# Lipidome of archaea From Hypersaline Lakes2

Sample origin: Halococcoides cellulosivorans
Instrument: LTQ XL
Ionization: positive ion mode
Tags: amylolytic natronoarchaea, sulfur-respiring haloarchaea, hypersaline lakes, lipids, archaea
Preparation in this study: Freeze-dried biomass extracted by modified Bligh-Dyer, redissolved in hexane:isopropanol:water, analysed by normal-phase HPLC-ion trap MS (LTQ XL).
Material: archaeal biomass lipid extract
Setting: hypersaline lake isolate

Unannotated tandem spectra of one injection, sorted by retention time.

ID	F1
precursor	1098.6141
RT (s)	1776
917.938	100
918.933	53
919.859	41
1079.786	15
1081.933	14
819.884	13
819.090	8
820.782	7
1080.768	7
821.846	6
697.603	5
453.371	5
371.350	5
725.779	5
589.601	5
493.426	5
767.831	5
657.714	5
613.750	4
357.287	4
521.687	4
1007.989	4
END

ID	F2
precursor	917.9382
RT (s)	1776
819.911	100
821.934	82
545.820	40
725.593	38
821.100	36
519.741	33
517.371	32
371.340	31
685.828	30
756.185	29
793.922	28
397.484	28
477.551	26
767.832	25
437.318	25
571.179	24
862.944	24
640.887	24
453.417	23
451.489	22
409.491	22
631.760	21
END

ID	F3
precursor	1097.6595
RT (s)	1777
917.886	100
918.854	19
818.905	16
819.875	13
1079.888	13
818.128	10
1080.921	5
261.140	5
1007.873	5
835.891	5
587.656	4
517.563	4
381.451	4
821.756	3
545.769	3
425.366	3
1025.760	3
END

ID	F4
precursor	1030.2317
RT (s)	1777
849.827	100
850.778	35
751.792	12
1011.753	12
851.798	8
752.826	5
425.421	5
657.588	4
1012.844	4
261.125	4
495.575	4
753.768	4
385.353	4
767.665	4
545.711	3
589.653	3
399.455	3
519.678	3
768.696	3
561.591	3
END

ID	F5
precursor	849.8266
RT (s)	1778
751.719	100
451.544	65
397.243	51
671.725	51
752.905	51
545.705	49
587.748	48
767.302	47
753.721	47
371.239	41
518.777	41
353.409	40
425.475	38
739.851	35
631.579	34
201.009	34
725.727	34
605.681	33
767.943	32
531.673	31
559.776	30
519.782	30
END

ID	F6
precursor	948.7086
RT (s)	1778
931.726	100
932.758	53
929.638	31
930.931	22
385.363	8
679.489	8
309.176	7
265.262	6
353.356	6
397.276	5
441.354	4
485.227	4
887.737	4
221.142	3
END

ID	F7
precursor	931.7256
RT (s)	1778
679.520	100
385.397	84
265.186	83
353.311	81
441.415	63
309.253	62
397.286	61
887.695	47
843.706	47
221.219	42
844.665	30
573.486	28
799.651	25
485.340	25
885.541	22
529.391	21
267.248	20
680.581	17
384.730	16
841.680	15
219.194	15
617.494	14
END

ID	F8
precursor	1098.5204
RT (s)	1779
917.887	100
918.818	48
919.908	36
1079.856	18
819.897	13
1080.963	10
1081.949	9
725.744	6
820.881	6
818.727	5
1025.850	5
699.559	5
589.641	5
385.413	4
657.726	4
821.854	4
835.908	4
425.322	4
1007.793	4
713.830	4
613.766	4
357.238	4
END

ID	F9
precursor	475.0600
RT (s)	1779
348.948	100
466.684	41
243.228	29
341.419	25
459.400	22
465.873	21
229.814	14
287.310	14
207.786	12
377.808	11
177.164	11
385.357	11
133.093	11
243.977	10
265.177	10
356.139	10
415.350	8
295.976	8
460.420	8
333.847	7
309.339	6
431.153	6
END

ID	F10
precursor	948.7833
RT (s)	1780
931.678	100
932.650	43
929.724	42
930.879	31
309.284	6
385.274	6
265.217	5
353.276	5
679.405	4
397.356	4
221.247	4
529.321	4
441.342	4
END

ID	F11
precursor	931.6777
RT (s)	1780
679.489	100
385.322	63
309.334	58
265.186	54
353.381	50
843.653	49
887.684	43
397.347	42
529.393	41
485.424	41
341.412	39
221.167	32
441.446	32
573.435	31
339.344	26
885.754	26
841.527	22
383.314	20
617.435	20
311.282	18
680.566	16
799.648	15
END

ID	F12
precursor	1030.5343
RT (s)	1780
849.847	100
850.785	37
751.766	10
851.886	9
1011.779	8
752.733	5
767.751	5
1012.896	4
453.314	4
385.305	4
753.724	4
545.456	3
725.699	3
261.115	3
425.292	3
END

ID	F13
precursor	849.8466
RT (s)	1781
751.815	100
752.742	60
517.541	56
613.752	54
699.740	43
753.697	41
467.320	36
399.492	35
683.378	33
491.544	31
727.777	31
671.656	31
435.370	31
631.489	31
489.510	29
449.538	28
709.786	28
587.544	27
381.181	27
669.562	25
653.954	25
371.278	24
END

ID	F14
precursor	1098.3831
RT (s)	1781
917.842	100
918.801	45
1079.760	25
919.870	20
819.934	14
1080.847	10
1007.928	6
1081.815	6
818.914	6
1025.950	6
453.531	5
989.870	4
713.719	4
793.759	4
629.529	4
397.125	4
835.591	4
697.603	4
587.585	4
669.652	4
385.424	4
589.495	4
END

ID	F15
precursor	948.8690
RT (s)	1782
931.665	100
929.658	61
932.673	37
930.649	31
385.303	6
265.308	6
353.398	6
309.292	6
679.480	5
397.340	5
441.395	5
887.722	4
485.476	3
END

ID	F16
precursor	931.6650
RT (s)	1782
679.383	100
353.264	81
341.414	79
309.308	78
441.371	74
397.335	69
485.362	61
265.231	59
383.250	55
841.759	47
221.089	46
885.669	45
385.414	42
843.683	36
339.310	35
573.388	35
887.667	34
529.290	32
886.857	24
680.524	22
617.483	22
425.444	19
END

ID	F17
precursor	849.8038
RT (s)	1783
751.909	100
587.679	55
767.683	36
752.814	31
465.486	25
699.726	25
453.347	25
545.703	24
203.256	20
793.968	19
657.557	18
517.621	17
753.577	17
519.504	17
533.673	16
531.519	16
563.070	16
613.862	15
393.453	15
726.876	15
739.650	15
449.533	15
END

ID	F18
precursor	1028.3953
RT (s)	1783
849.780	100
751.867	13
749.770	11
1011.809	10
1025.865	6
753.774	6
699.617	5
1007.730	4
587.646	4
531.489	4
589.549	3
957.783	3
261.028	3
519.761	3
767.610	3
725.730	3
750.804	3
385.335	3
END

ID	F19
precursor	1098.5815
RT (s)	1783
917.907	100
918.926	48
919.961	38
1079.705	25
1081.928	13
819.822	11
1080.819	10
1007.836	7
835.947	7
1025.858	6
385.327	6
821.844	6
989.712	5
657.691	5
767.714	5
725.565	5
1008.818	5
589.636	5
613.702	4
493.509	4
699.586	4
1009.906	4
END

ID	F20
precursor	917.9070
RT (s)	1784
819.804	100
821.883	65
681.709	34
625.568	33
657.834	33
614.615	28
653.824	27
561.318	27
427.492	26
752.100	26
467.457	25
465.403	25
808.855	24
837.894	24
599.526	24
835.768	24
864.182	24
627.719	24
517.524	23
527.709	23
589.791	22
765.273	22
END

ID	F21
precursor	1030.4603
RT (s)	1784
849.771	100
850.754	41
751.799	11
1011.808	9
767.716	5
752.837	4
385.446	4
1012.881	4
589.588	4
521.541	3
753.716	3
563.638	3
545.663	3
END

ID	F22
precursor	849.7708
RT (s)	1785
751.817	100
752.889	43
767.720	33
699.662	28
545.603	25
613.675	21
587.714	20
477.247	19
423.398	19
575.497	18
397.436	18
603.731	18
631.672	17
427.357	16
385.204	15
599.748	15
753.934	14
227.289	14
641.728	14
399.423	13
467.431	13
669.715	13
END

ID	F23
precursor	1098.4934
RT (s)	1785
917.930	100
918.886	37
1079.735	29
919.964	20
1080.792	14
1007.864	8
1081.871	7
819.901	6
767.699	5
1025.973	5
1026.949	5
517.427	5
835.779	5
425.436	4
725.670	4
989.794	4
1008.827	4
521.497	4
453.380	4
385.361	4
589.535	3
357.325	3
END

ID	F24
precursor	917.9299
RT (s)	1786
819.904	100
820.893	51
835.886	48
481.458	41
681.850	38
213.243	38
739.731	37
641.784	36
793.679	35
397.368	34
519.591	34
740.822	34
615.726	33
563.494	33
219.139	30
329.349	30
521.555	29
629.569	29
640.514	28
821.856	26
695.907	26
603.447	25
END

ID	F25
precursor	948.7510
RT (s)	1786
929.732	100
931.745	62
930.714	49
932.740	22
265.256	6
679.457	6
397.233	5
441.328	5
309.180	5
353.198	4
485.335	4
385.285	4
END

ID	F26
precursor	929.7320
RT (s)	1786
679.521	100
841.558	98
383.377	72
353.397	67
309.274	62
265.276	60
397.287	60
885.463	58
441.323	56
886.664	50
221.273	48
529.447	42
485.409	32
559.431	30
911.429	30
842.813	28
617.525	25
797.569	24
515.341	21
573.490	20
709.619	20
647.319	19
END

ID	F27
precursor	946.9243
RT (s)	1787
929.622	100
930.648	45
931.685	12
679.504	5
339.374	4
383.265	4
309.231	4
265.179	4
353.134	3
441.279	3
END

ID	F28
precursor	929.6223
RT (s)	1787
679.377	100
841.604	90
383.362	88
485.453	69
339.334	60
353.291	60
397.399	59
885.600	58
573.312	57
309.221	57
441.252	56
886.694	52
265.213	48
529.388	44
221.225	44
680.532	35
577.721	29
647.512	27
621.627	27
311.217	27
797.865	23
617.481	23
END

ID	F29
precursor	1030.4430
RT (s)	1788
849.750	100
850.795	40
751.727	11
1011.739	9
767.745	6
752.820	5
385.386	5
1012.877	3
629.596	3
545.677	3
END

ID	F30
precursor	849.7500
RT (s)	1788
751.813	100
752.847	44
753.770	35
613.638	33
587.446	33
423.368	29
739.591	28
641.674	26
629.445	22
517.524	21
271.304	21
427.369	21
535.268	20
453.295	20
725.747	19
397.306	19
421.485	19
559.889	19
385.359	18
531.659	17
493.474	16
589.643	16
END

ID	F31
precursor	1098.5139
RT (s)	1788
917.793	100
918.859	54
1079.830	30
919.964	15
1080.837	12
1025.944	9
819.864	7
1007.874	6
989.883	5
1081.888	5
725.711	5
835.798	5
493.355	4
385.400	4
821.792	4
767.716	4
521.467	4
793.821	4
1008.943	4
589.577	4
657.608	4
425.315	4
END

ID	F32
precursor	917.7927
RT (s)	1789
819.831	100
835.744	44
821.038	42
681.823	33
563.535	32
203.256	32
585.577	28
217.268	24
821.967	23
448.970	22
603.601	22
587.678	20
546.681	18
611.819	18
481.473	18
627.592	18
437.096	17
591.583	17
353.436	17
465.562	16
589.602	16
411.483	16
END

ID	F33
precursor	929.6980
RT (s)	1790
679.459	100
841.681	81
885.743	65
441.397	64
265.157	62
309.237	60
339.410	51
383.349	50
397.352	49
353.261	45
529.377	33
647.426	31
485.296	28
797.806	27
823.500	27
680.493	25
621.540	23
886.579	21
603.481	19
591.506	18
753.731	18
221.205	17
END

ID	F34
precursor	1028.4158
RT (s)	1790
849.822	100
749.736	26
1011.883	10
751.854	9
261.126	6
767.641	5
1011.179	5
750.824	4
385.417	4
449.495	4
753.745	4
699.687	4
613.705	4
491.589	3
561.619	3
1025.819	3
END

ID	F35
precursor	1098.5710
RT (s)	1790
917.799	100
918.823	45
1079.862	31
1080.866	15
919.892	9
819.942	8
1025.894	7
1007.935	7
835.709	5
1008.903	5
1081.738	4
385.334	4
521.551	4
989.954	4
613.622	4
357.383	4
725.728	4
425.297	4
713.742	4
1043.862	4
545.563	3
1027.022	3
END

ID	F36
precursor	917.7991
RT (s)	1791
820.041	100
821.809	54
613.877	52
519.463	47
767.712	39
599.679	37
543.491	33
793.811	32
654.872	31
670.039	28
820.943	27
325.287	27
425.321	26
481.499	25
765.609	25
561.447	25
629.815	24
507.170	24
585.629	21
203.106	21
520.501	20
682.543	20
END

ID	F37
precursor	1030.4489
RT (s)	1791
849.819	100
850.807	34
751.744	12
1011.708	9
767.777	6
385.425	4
752.840	4
453.300	4
545.608	3
449.483	3
1012.810	3
753.719	3
768.730	3
END

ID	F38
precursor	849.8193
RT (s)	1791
751.930	100
753.071	47
545.701	36
427.483	33
489.534	33
533.503	30
613.789	29
477.443	26
767.804	25
424.854	24
453.508	24
631.504	24
725.567	22
563.544	22
657.651	22
435.668	21
381.444	20
587.630	20
571.688	20
464.670	20
793.814	20
463.509	18
END

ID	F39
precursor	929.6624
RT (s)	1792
679.462	100
383.300	95
339.310	76
309.324	71
841.674	68
397.396	63
265.315	59
485.419	55
885.677	55
353.291	50
842.679	37
441.392	33
680.460	33
886.826	30
515.390	29
529.357	28
559.326	25
591.443	24
621.687	23
797.796	23
573.261	23
311.192	23
END

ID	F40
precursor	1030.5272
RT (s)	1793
849.736	100
850.784	37
751.799	13
1011.848	6
752.913	5
767.780	4
425.353	4
385.388	4
1012.728	4
629.552	3
477.505	3
END

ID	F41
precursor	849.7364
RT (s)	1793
751.816	100
699.630	55
767.840	40
752.792	34
613.706	33
753.633	31
545.703	31
671.716	29
371.302	28
713.728	25
519.710	24
587.721	23
603.556	21
739.715	21
395.375	20
627.805	20
573.719	20
449.326	19
451.514	19
794.835	19
453.512	18
491.466	18
END

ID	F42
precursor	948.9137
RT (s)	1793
929.595	100
930.682	46
931.688	27
932.800	9
353.203	5
383.277	5
679.532	5
309.247	4
397.348	4
441.286	3
265.213	3
END

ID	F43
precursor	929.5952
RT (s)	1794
679.572	100
885.604	68
309.258	63
383.454	59
841.648	49
397.268	49
441.274	47
353.223	45
886.706	36
842.804	34
485.316	31
529.410	31
221.255	28
573.548	27
621.577	26
337.349	23
797.682	21
311.263	20
665.684	17
647.340	17
355.430	17
442.265	15
END

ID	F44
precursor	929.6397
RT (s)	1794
679.439	100
339.352	94
265.137	66
885.711	62
353.334	58
309.197	53
397.337	52
441.324	51
841.556	50
383.217	49
221.155	42
573.336	37
485.350	29
797.612	25
886.843	24
515.442	23
293.319	23
680.360	22
337.391	22
577.661	21
779.663	21
621.698	21
END

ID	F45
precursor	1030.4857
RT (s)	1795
849.707	100
850.739	36
751.864	13
1011.766	9
425.342	4
767.705	4
657.592	4
385.416	3
752.935	3
561.655	3
1012.898	3
END

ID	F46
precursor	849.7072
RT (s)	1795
751.876	100
753.067	41
793.587	29
699.781	28
545.453	27
475.510	26
559.667	25
533.593	24
561.683	24
531.684	21
671.762	20
627.795	20
409.291	20
463.462	20
631.748	19
357.317	19
645.606	18
563.462	17
585.744	17
657.508	17
573.780	17
589.654	16
END

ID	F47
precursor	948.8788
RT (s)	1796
929.657	100
930.709	51
931.723	25
932.698	7
383.234	5
265.248	5
339.319	4
679.538	4
309.222	4
353.209	4
397.220	4
441.344	4
END

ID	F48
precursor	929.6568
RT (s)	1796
679.555	100
309.292	81
841.632	75
353.247	71
339.318	67
441.335	63
383.234	59
885.580	58
265.290	57
397.351	44
573.616	39
485.381	39
886.703	36
221.201	24
823.596	24
842.705	23
680.539	22
779.505	20
337.255	20
223.168	19
533.549	18
529.485	17
END

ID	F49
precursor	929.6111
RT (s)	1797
679.449	100
841.676	92
383.371	87
885.641	84
309.292	83
397.439	68
265.204	63
485.427	53
441.333	49
886.775	35
577.581	35
842.742	32
591.458	31
221.166	30
603.548	30
665.349	28
680.602	27
353.400	27
911.579	26
779.484	26
337.322	25
621.608	25
END

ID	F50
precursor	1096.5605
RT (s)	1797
917.836	100
1079.863	34
817.805	24
1007.848	12
818.904	11
261.172	9
819.840	9
1025.922	8
613.786	6
681.798	5
725.776	5
989.818	5
1077.645	5
589.662	4
767.661	4
449.507	4
1093.904	3
453.342	3
587.761	3
517.692	3
980.087	3
531.769	3
END

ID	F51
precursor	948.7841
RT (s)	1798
929.625	100
930.640	52
931.688	24
932.701	5
309.342	5
339.359	4
679.473	4
441.390	4
383.362	4
353.381	4
397.354	4
265.219	4
885.700	3
END

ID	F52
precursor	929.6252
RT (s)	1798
679.543	100
885.790	60
841.545	57
309.249	57
339.308	56
353.355	52
383.382	45
441.277	45
265.195	38
397.325	36
485.377	34
529.373	27
680.553	27
842.711	26
753.494	24
886.704	21
223.215	20
337.343	18
559.357	18
221.206	18
533.361	17
661.341	16
END

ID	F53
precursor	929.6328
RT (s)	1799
679.544	100
353.329	59
841.560	56
339.285	51
265.298	49
383.409	49
309.326	41
885.723	40
221.181	40
397.282	34
485.328	33
529.450	30
441.313	24
842.712	22
753.685	21
735.503	21
223.282	17
680.755	17
337.323	16
425.509	15
355.364	15
709.609	15
END

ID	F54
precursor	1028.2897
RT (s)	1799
749.837	100
849.908	64
750.802	43
261.171	32
751.713	8
1025.978	7
1011.826	7
225.163	6
667.750	5
911.880	5
475.581	5
545.642	5
913.021	5
271.277	5
257.259	4
449.486	4
625.666	4
753.876	4
1009.466	4
739.818	4
957.701	4
409.476	3
END

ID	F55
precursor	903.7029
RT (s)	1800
679.399	100
313.298	97
309.250	81
353.352	70
357.256	68
859.671	66
265.292	58
815.729	55
397.291	54
221.231	50
485.334	50
441.349	45
860.664	28
529.406	28
680.572	24
573.390	23
311.350	23
595.498	18
617.433	18
577.293	16
355.229	16
310.302	16
END

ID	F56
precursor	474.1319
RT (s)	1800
340.386	100
348.923	48
251.778	22
221.130	11
465.342	9
459.433	8
229.774	7
133.116	5
287.258	5
177.223	4
341.375	4
265.239	3
339.376	3
END

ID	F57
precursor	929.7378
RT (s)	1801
679.382	100
841.633	80
885.787	61
309.231	60
339.164	56
353.319	55
383.367	54
397.289	49
441.315	48
265.172	45
529.307	44
485.427	41
221.264	32
886.849	30
665.577	25
797.740	24
735.531	24
337.343	22
691.589	21
647.469	21
573.495	20
661.401	20
END

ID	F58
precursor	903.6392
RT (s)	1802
357.390	100
679.439	91
313.356	88
353.360	74
815.570	59
529.357	58
309.303	57
859.512	49
441.422	49
397.453	41
485.407	41
401.082	38
573.372	38
265.159	37
860.479	34
221.217	33
358.344	29
591.585	25
683.661	22
595.533	22
816.527	20
621.163	19
END

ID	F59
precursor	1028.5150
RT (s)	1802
849.887	100
749.816	89
750.855	36
260.988	22
1011.807	9
751.964	9
957.841	7
225.165	7
667.783	6
381.359	5
911.800	4
545.570	4
531.688	4
395.396	4
313.219	4
271.291	4
767.790	4
407.427	4
753.718	4
587.736	4
563.527	3
427.466	3
END

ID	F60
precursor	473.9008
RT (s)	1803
348.882	100
243.274	40
221.279	29
229.741	22
177.172	15
459.372	15
287.104	14
133.111	13
465.406	11
265.158	8
273.896	8
339.333	8
376.749	7
353.288	6
341.388	6
383.140	6
252.298	6
309.348	6
125.142	4
415.456	4
331.326	4
208.254	4
END
